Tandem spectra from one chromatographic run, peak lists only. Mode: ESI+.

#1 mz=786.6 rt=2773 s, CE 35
387.4:161 504.4:999 506.3:148 522.4:903 601.5:93 603.6:157 644.0:144 650.7:112 726.4:87 761.6:112 768.1:73

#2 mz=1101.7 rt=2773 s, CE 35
339.2:67 391.3:45 485.3:178 486.2:96 504.4:45 607.4:80 647.3:242 665.2:999 891.3:62 892.4:80 988.3:43 1043.3:144 1083.6:212

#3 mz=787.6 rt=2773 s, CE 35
258.1:40 376.0:68 445.5:54 483.3:44 504.2:999 505.4:130 520.6:58 522.2:448 523.4:256 561.1:60 593.3:53 769.5:59

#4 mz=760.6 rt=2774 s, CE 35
281.3:170 283.5:134 309.2:97 313.4:56 476.0:174 478.4:774 496.5:82 504.2:999 506.6:192 524.2:297 524.9:87 575.5:421 577.5:262 619.4:112

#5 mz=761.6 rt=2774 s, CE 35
368.8:168 435.4:380 445.3:239 458.1:208 469.3:257 476.3:168 478.3:536 479.2:687 496.4:982 497.4:278 504.2:999 505.6:158 522.7:224 524.2:187 539.2:339 658.5:367 663.5:642 681.6:500

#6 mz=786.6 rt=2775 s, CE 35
388.5:66 445.1:67 502.4:101 504.4:999 505.4:134 522.3:392 532.4:66 603.5:348 644.1:141 659.9:86 694.8:94 711.4:72 712.6:64 726.2:45

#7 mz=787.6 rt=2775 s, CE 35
349.3:126 373.6:211 429.6:158 478.4:163 504.4:719 505.4:624 522.1:999 523.0:113 531.7:94 550.3:94 603.3:142 727.8:184 731.5:205 751.1:57 769.5:256

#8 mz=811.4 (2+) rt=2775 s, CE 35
666.1:238 680.1:704 681.0:107 722.3:70 723.2:131 727.6:53 736.6:999 737.4:161 787.8:82 788.5:110 793.1:80 994.4:51 1065.4:102 1066.4:61 1164.5:180 1165.5:142 1221.4:92 1222.5:77

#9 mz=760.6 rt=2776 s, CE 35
476.1:311 478.2:380 496.4:999 502.2:122 504.3:665 524.2:57 575.6:82 577.4:72 591.2:127 618.4:134 619.6:387

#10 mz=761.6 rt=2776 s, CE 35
478.3:504 479.6:531 496.4:412 497.2:995 504.5:535 505.4:999 506.3:419 523.1:182 525.4:244 576.5:182 578.5:490 700.4:747

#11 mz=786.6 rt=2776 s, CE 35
388.2:98 445.3:222 448.2:70 455.3:96 477.3:61 501.2:59 504.3:999 522.4:98 532.3:47 601.6:152 644.5:132 645.5:95 646.3:96

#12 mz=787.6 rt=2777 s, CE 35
266.0:41 279.4:48 445.3:93 463.4:48 504.3:999 505.3:66 522.3:212 523.4:121 603.7:77 646.6:70 727.4:41 756.3:54

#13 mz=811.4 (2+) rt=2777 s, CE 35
666.2:279 680.1:749 681.1:212 722.7:269 723.4:63 736.6:999 737.4:225 788.1:108 789.0:67 793.5:125 1065.4:100 1066.4:89 1164.4:196 1165.4:214 1166.4:73 1221.5:82 1222.4:91 1223.4:52

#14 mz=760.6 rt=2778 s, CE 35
295.0:136 445.3:200 478.3:999 494.3:135 496.3:337 502.4:205 504.4:972 522.3:191 524.2:359 577.6:594 615.3:466 618.9:241 619.6:389

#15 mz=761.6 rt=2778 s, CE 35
257.8:277 420.6:284 476.0:281 478.3:808 496.3:834 497.5:786 504.3:337 505.4:338 522.0:272 571.2:263 576.9:999 577.6:263 620.6:576 641.1:330 645.5:376 663.7:659 707.3:197 743.5:377

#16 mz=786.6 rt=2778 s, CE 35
350.0:56 380.5:81 445.4:535 504.5:970 505.3:133 506.4:254 522.4:999 601.0:133 623.2:69 657.7:191 726.2:211 729.1:62 768.1:362

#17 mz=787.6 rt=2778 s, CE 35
327.3:57 445.2:70 476.4:57 478.5:82 503.4:73 504.4:999 522.4:467 523.4:174 524.0:97 527.4:68 532.5:55 603.3:98 657.9:116 679.9:66 755.4:41

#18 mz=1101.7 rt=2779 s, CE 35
339.2:68 485.2:177 486.2:82 504.2:65 607.3:116 632.1:60 647.2:289 665.2:999 891.4:69 892.4:52 988.3:46 1043.2:163 1083.5:263

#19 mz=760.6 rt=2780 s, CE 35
453.0:125 476.3:387 478.3:697 496.4:657 504.3:999 522.3:182 618.5:773 687.0:189 725.3:169

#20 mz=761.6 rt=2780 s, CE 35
326.5:156 327.1:186 477.2:157 478.4:810 479.5:375 496.2:317 496.9:472 504.6:536 505.5:611 576.2:421 577.5:420 578.5:999 580.5:348 705.7:494

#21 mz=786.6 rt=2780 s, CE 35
262.2:159 504.3:999 505.1:140 513.2:50 522.3:531 601.4:49 644.5:108 645.8:53 726.3:191 741.3:49

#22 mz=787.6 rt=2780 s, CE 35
348.2:109 422.4:121 444.9:100 457.4:94 502.6:146 503.4:107 504.3:817 505.4:387 522.4:652 523.5:308 554.0:999 577.3:94 603.7:138 604.8:221 607.1:83 607.8:105 727.9:100 769.8:176

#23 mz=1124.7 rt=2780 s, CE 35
994.7:42 995.5:70 1038.5:56 1065.5:296 1066.5:999 1067.5:85 1105.7:67 1106.6:257

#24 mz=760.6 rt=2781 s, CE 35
419.5:93 476.2:245 478.2:256 478.8:127 496.2:642 504.4:999 506.9:53 575.2:132 577.2:268 618.3:245 619.5:515

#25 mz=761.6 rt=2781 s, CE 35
281.9:185 478.5:810 479.3:441 496.4:397 497.4:272 504.4:494 505.2:999 506.0:331 507.4:405 525.3:129 577.9:216 578.6:174 611.6:120 630.4:257 649.1:114 663.2:290 717.6:167 743.4:177

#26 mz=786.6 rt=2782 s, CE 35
445.2:231 471.8:106 479.1:129 503.0:112 504.3:999 506.5:70 516.5:75 522.4:621 553.4:98 603.4:221 644.5:84 645.2:59 672.5:94 687.6:57 726.3:183

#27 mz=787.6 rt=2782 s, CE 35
275.3:56 411.1:62 457.9:110 476.4:75 490.3:54 504.2:999 505.2:162 522.3:860 523.2:71 549.5:40 604.7:72 691.1:54 737.1:51

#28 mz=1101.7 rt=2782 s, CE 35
339.3:84 485.3:153 486.2:88 504.3:77 607.2:105 647.3:258 665.2:999 859.2:47 891.4:60 892.4:65 970.4:45 988.4:42 1043.5:185 1083.5:256

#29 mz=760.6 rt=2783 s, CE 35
445.5:95 478.2:323 496.2:237 496.8:63 504.4:999 506.7:173 522.4:91 575.4:75 577.6:254 618.4:248 619.5:268 637.3:47 686.3:55 741.6:51 742.4:199

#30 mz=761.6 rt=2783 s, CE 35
224.5:136 241.3:146 347.4:137 435.5:165 476.6:242 478.4:327 479.5:999 496.5:388 497.6:277 505.3:941 506.5:404 507.2:248 508.6:219 524.7:163 525.6:248 578.4:585 617.0:128 663.7:236

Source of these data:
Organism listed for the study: Spinacia oleracea
Instrument: LTQ-FT (Thermo Fisher Scientific)
Sample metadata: organism: Spinacia oleracea; cultivar: Nihon; tissue: leaf; treatment: UV cut film
Repository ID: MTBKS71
